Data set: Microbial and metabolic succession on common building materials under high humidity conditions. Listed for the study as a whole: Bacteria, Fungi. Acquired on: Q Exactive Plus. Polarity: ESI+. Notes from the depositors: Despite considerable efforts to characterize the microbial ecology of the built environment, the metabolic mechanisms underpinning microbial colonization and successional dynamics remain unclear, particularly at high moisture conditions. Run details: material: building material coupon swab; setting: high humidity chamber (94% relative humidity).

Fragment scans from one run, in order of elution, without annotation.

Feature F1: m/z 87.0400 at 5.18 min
```text
{56.966, 100}
{59.050, 11}
{69.034, 13}
{70.066, 57}
```

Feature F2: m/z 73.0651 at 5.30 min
```text
{55.055, 51}
{56.527, 10}
{56.679, 10}
{58.700, 11}
{73.065, 100}
```

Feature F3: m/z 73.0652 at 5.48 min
```text
{50.637, 7}
{51.501, 8}
{55.055, 44}
{56.050, 10}
{57.034, 11}
{59.715, 8}
{64.904, 8}
{73.065, 100}
```

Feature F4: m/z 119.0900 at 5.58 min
```text
{56.943, 3}
{56.965, 3}
{60.987, 3}
{72.938, 13}
{78.998, 19}
{90.948, 11}
{91.054, 100}
{92.058, 3}
{97.008, 17}
{102.013, 28}
```

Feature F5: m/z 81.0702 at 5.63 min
```text
{53.039, 6}
{79.055, 65}
{81.070, 100}
```

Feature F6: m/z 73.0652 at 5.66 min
```text
{55.055, 42}
{56.965, 13}
{70.960, 8}
{73.065, 100}
```

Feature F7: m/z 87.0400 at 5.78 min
```text
{56.965, 100}
{59.050, 14}
{70.066, 40}
```

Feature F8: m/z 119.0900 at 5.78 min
```text
{72.938, 11}
{78.997, 21}
{79.055, 2}
{90.948, 8}
{91.054, 100}
{92.058, 3}
{97.008, 10}
{102.013, 23}
```

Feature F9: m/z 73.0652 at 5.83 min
```text
{50.752, 5}
{54.042, 5}
{55.055, 36}
{56.050, 12}
{56.965, 11}
{64.127, 6}
{68.626, 7}
{70.386, 6}
{73.065, 100}
```

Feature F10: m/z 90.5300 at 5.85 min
```text
{56.965, 91}
{72.045, 21}
{72.081, 100}
{72.938, 98}
```

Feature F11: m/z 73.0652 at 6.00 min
```text
{55.055, 34}
{56.050, 10}
{56.965, 7}
{73.065, 100}
```

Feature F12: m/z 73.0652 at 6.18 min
```text
{55.055, 41}
{55.775, 7}
{56.050, 20}
{56.965, 9}
{62.414, 8}
{65.105, 8}
{73.065, 100}
```

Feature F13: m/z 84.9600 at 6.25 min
```text
{56.966, 100}
{57.034, 9}
{67.017, 11}
{67.055, 15}
{84.960, 43}
```

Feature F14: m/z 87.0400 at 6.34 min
```text
{56.965, 100}
{59.050, 17}
{70.066, 57}
{79.018, 14}
```

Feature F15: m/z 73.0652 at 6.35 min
```text
{52.285, 21}
{54.598, 18}
{58.637, 21}
{62.030, 19}
{73.065, 100}
```

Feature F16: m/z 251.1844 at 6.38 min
```text
{59.050, 29}
{84.960, 2}
{88.076, 2}
{98.984, 5}
{100.858, 2}
{101.060, 4}
{120.057, 18}
{148.819, 3}
{149.023, 100}
{162.099, 3}
{177.054, 2}
{186.923, 4}
{214.918, 13}
{232.928, 5}
```

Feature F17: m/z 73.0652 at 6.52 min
```text
{50.639, 23}
{55.055, 34}
{73.065, 100}
```

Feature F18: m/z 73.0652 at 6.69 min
```text
{55.055, 13}
{56.050, 18}
{65.098, 9}
{73.065, 100}
```

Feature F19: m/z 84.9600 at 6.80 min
```text
{56.965, 100}
{57.034, 7}
{67.017, 12}
{67.055, 11}
{84.960, 19}
```

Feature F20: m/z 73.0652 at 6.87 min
```text
{53.416, 10}
{55.055, 12}
{56.050, 18}
{56.965, 9}
{60.263, 12}
{73.065, 100}
```

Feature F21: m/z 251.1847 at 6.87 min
```text
{59.050, 23}
{84.960, 2}
{88.076, 3}
{95.086, 3}
{98.984, 6}
{100.042, 2}
{101.060, 4}
{104.032, 2}
{113.939, 2}
{120.057, 11}
{137.096, 3}
{149.023, 100}
{150.026, 3}
{158.928, 4}
{177.053, 3}
{214.918, 11}
{232.927, 6}
{235.955, 3}
```

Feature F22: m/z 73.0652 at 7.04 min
```text
{55.055, 14}
{56.050, 23}
{57.034, 9}
{62.981, 9}
{71.106, 10}
{73.065, 100}
```

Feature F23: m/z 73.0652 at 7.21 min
```text
{55.055, 15}
{55.491, 7}
{56.050, 16}
{60.265, 9}
{73.065, 100}
```

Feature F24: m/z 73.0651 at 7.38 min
```text
{55.055, 11}
{55.408, 11}
{56.050, 19}
{57.900, 9}
{73.065, 100}
```

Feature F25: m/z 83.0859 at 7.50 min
```text
{55.055, 100}
{56.050, 60}
{71.030, 52}
{72.920, 25}
```

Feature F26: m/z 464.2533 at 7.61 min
```text
{147.134, 2}
{155.102, 2}
{296.840, 2}
{304.751, 2}
{419.228, 14}
{436.259, 25}
{437.265, 8}
{464.253, 100}
```

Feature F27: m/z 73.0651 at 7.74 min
```text
{56.050, 25}
{59.833, 15}
{65.768, 14}
{66.837, 13}
{73.065, 100}
```

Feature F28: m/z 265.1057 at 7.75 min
```text
{145.065, 6}
{173.059, 10}
{177.091, 3}
{205.086, 9}
{217.086, 7}
{246.091, 100}
{247.094, 26}
{265.105, 8}
```

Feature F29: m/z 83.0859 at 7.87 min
```text
{55.055, 100}
{56.050, 37}
{61.928, 17}
```

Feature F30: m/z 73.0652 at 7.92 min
```text
{56.050, 19}
{57.034, 10}
{66.757, 9}
{73.065, 100}
```

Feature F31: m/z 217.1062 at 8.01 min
```text
{55.055, 3}
{69.070, 61}
{83.049, 9}
{83.086, 7}
{89.060, 14}
{101.060, 8}
{111.044, 42}
{111.117, 39}
{129.054, 4}
{129.070, 3}
{131.001, 3}
{149.011, 7}
{155.070, 81}
{156.074, 3}
{173.080, 71}
{177.006, 4}
{199.096, 3}
{217.105, 100}
```

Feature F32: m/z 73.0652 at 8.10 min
```text
{51.356, 18}
{56.050, 34}
{62.693, 22}
{73.065, 100}
```

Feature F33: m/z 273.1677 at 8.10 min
```text
{52.927, 5}
{70.994, 6}
{81.070, 8}
{93.070, 9}
{149.060, 7}
{165.055, 7}
{187.018, 8}
{193.050, 17}
{255.173, 11}
{273.164, 100}
```

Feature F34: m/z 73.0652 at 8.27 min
```text
{55.055, 12}
{56.050, 14}
{65.073, 10}
{69.054, 10}
{73.065, 100}
```

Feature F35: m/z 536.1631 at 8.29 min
```text
{149.045, 35}
{167.055, 17}
{281.053, 32}
{293.872, 9}
{299.061, 100}
```

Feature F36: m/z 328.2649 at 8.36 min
```text
{75.027, 65}
{93.037, 22}
{98.984, 100}
{107.085, 3}
{114.091, 3}
{117.073, 14}
{286.221, 5}
{304.229, 9}
```

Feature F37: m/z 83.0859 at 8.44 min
```text
{55.055, 100}
{56.050, 54}
{60.081, 27}
```

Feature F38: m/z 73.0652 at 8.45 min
```text
{55.571, 11}
{56.050, 17}
{56.525, 9}
{63.551, 11}
{66.480, 12}
{73.065, 100}
```

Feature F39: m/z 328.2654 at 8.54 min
```text
{75.027, 100}
{93.037, 41}
{98.984, 70}
{117.073, 18}
{183.941, 2}
{286.219, 14}
{304.229, 16}
```

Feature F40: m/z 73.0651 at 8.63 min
```text
{73.065, 100}
```

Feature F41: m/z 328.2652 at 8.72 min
```text
{75.027, 100}
{93.037, 37}
{98.984, 33}
{117.073, 20}
{286.218, 11}
{304.229, 21}
```

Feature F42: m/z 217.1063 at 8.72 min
```text
{55.055, 14}
{67.055, 7}
{69.071, 36}
{79.054, 9}
{81.070, 7}
{83.050, 16}
{83.086, 8}
{89.060, 8}
{97.101, 51}
{107.086, 27}
{111.044, 38}
{111.117, 21}
{125.096, 58}
{135.080, 13}
{153.091, 12}
{155.070, 63}
{173.081, 64}
{217.105, 100}
```

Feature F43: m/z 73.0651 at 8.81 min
```text
{50.784, 10}
{52.874, 11}
{56.050, 17}
{61.117, 10}
{65.333, 13}
{66.041, 13}
{69.049, 11}
{73.065, 100}
```

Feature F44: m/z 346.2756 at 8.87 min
```text
{75.027, 33}
{93.037, 10}
{117.073, 6}
{165.054, 13}
{209.044, 100}
{272.062, 2}
{286.219, 13}
{287.220, 2}
{302.110, 2}
{304.229, 18}
{305.231, 3}
```

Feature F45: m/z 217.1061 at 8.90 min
```text
{55.055, 6}
{67.055, 3}
{69.070, 47}
{83.050, 16}
{83.086, 4}
{89.060, 10}
{95.086, 5}
{101.060, 5}
{111.044, 41}
{111.117, 29}
{125.095, 3}
{129.054, 3}
{155.070, 84}
{156.074, 3}
{173.080, 81}
{174.083, 3}
{199.095, 3}
{217.105, 100}
```

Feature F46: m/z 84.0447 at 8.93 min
```text
{56.050, 12}
{64.939, 1}
{67.017, 1}
{84.045, 100}
```

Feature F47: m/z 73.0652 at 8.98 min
```text
{53.418, 13}
{54.419, 14}
{54.735, 14}
{56.050, 16}
{56.727, 12}
{59.331, 14}
{59.334, 15}
{60.264, 14}
{73.065, 100}
```

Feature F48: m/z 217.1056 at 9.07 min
```text
{57.070, 2}
{63.927, 2}
{69.070, 36}
{83.049, 9}
{83.086, 7}
{89.060, 5}
{95.085, 2}
{101.059, 3}
{109.101, 4}
{111.044, 34}
{111.117, 22}
{129.069, 3}
{131.000, 3}
{155.070, 76}
{173.080, 58}
{174.083, 2}
{217.105, 100}
```

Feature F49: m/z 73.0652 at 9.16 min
```text
{50.639, 30}
{55.357, 36}
{56.050, 33}
{63.153, 32}
{69.197, 33}
{73.065, 100}
```

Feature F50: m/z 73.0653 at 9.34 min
```text
{55.306, 15}
{56.050, 15}
{66.675, 15}
{68.745, 13}
{73.065, 100}
```

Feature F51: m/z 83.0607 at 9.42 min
```text
{55.055, 35}
{56.050, 92}
{76.017, 20}
{83.061, 100}
```

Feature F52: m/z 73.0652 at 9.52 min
```text
{50.571, 11}
{51.502, 11}
{52.254, 10}
{53.419, 11}
{56.050, 13}
{73.065, 100}
```

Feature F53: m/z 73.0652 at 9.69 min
```text
{50.639, 8}
{52.137, 10}
{56.050, 19}
{59.926, 8}
{73.065, 100}
```

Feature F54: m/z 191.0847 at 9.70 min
```text
{59.050, 6}
{101.059, 1}
{119.049, 3}
{149.023, 11}
{150.026, 13}
{151.027, 1}
{191.085, 100}
```

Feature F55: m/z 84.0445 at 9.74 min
```text
{56.050, 12}
{80.961, 2}
{84.045, 100}
```

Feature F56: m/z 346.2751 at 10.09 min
```text
{75.027, 100}
{76.026, 3}
{93.037, 25}
{117.073, 23}
{230.211, 5}
{242.229, 4}
{260.240, 2}
{286.219, 50}
{287.221, 7}
{304.229, 56}
{305.232, 8}
```

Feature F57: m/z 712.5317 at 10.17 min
```text
{75.027, 100}
{81.039, 3}
{91.054, 5}
{93.037, 30}
{117.073, 32}
{286.219, 14}
{304.229, 25}
{362.792, 4}
{368.257, 15}
{609.262, 4}
```

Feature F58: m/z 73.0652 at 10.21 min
```text
{50.506, 15}
{63.059, 16}
{63.062, 17}
{73.065, 100}
```

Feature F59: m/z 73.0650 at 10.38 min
```text
{56.050, 16}
{59.676, 11}
{64.443, 12}
{73.065, 100}
```

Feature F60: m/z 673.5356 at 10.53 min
```text
{75.027, 100}
{93.037, 29}
{117.073, 42}
{286.219, 10}
{304.230, 25}
{328.265, 11}
```

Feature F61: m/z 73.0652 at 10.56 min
```text
{56.287, 19}
{60.816, 20}
{63.996, 21}
{73.065, 100}
```

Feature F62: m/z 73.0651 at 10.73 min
```text
{63.851, 15}
{73.065, 100}
```

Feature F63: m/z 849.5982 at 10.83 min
```text
{69.070, 5}
{139.038, 26}
{149.132, 3}
{163.148, 2}
{203.179, 2}
{207.101, 5}
{259.241, 29}
{260.244, 3}
{267.174, 5}
{268.181, 34}
{269.187, 6}
{393.314, 100}
{394.317, 11}
{397.272, 10}
{457.293, 10}
```

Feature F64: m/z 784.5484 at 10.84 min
```text
{75.026, 100}
{93.037, 28}
{117.073, 44}
{286.218, 12}
{304.229, 24}
{305.232, 2}
{328.265, 12}
{393.314, 2}
```

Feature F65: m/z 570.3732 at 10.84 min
```text
{53.006, 3}
{84.910, 4}
{139.039, 76}
{175.148, 6}
{207.102, 11}
{217.237, 5}
{259.241, 100}
{279.039, 5}
{300.750, 5}
{397.274, 27}
{457.292, 9}
{518.398, 7}
{520.860, 6}
```

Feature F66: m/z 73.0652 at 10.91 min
```text
{55.645, 20}
{62.073, 20}
{73.065, 100}
```

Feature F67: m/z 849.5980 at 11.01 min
```text
{69.070, 4}
{109.101, 3}
{139.039, 21}
{203.179, 3}
{207.101, 6}
{259.241, 30}
{260.245, 3}
{267.173, 3}
{268.181, 30}
{269.187, 5}
{393.314, 100}
{394.317, 9}
{397.272, 8}
{457.295, 6}
```

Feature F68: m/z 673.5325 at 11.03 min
```text
{75.027, 100}
{93.037, 26}
{117.073, 44}
{267.121, 16}
{286.219, 13}
{304.229, 26}
{323.183, 13}
{328.266, 11}
{415.174, 7}
{622.554, 2}
```

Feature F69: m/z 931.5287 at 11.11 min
```text
{139.039, 3}
{149.020, 5}
{417.239, 74}
{418.243, 9}
{477.260, 100}
{478.264, 13}
```

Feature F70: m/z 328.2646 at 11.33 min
```text
{75.026, 100}
{76.026, 2}
{93.037, 37}
{98.984, 14}
{117.073, 24}
{286.220, 10}
{304.229, 19}
```

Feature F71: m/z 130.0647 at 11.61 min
```text
{68.036, 5}
{73.065, 5}
{84.044, 6}
{84.081, 7}
{89.060, 11}
{130.065, 100}
```

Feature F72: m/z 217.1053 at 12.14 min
```text
{58.062, 3}
{111.044, 16}
{155.070, 30}
{173.080, 37}
{217.105, 100}
```

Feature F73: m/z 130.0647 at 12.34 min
```text
{56.070, 5}
{57.071, 6}
{70.066, 7}
{73.065, 7}
{74.097, 10}
{88.112, 14}
{89.060, 14}
{90.111, 7}
{130.065, 100}
```

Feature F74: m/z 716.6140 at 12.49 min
```text
{74.050, 9}
{104.036, 7}
{150.181, 9}
{203.773, 8}
{358.307, 100}
{359.308, 12}
{381.298, 14}
{470.101, 11}
```
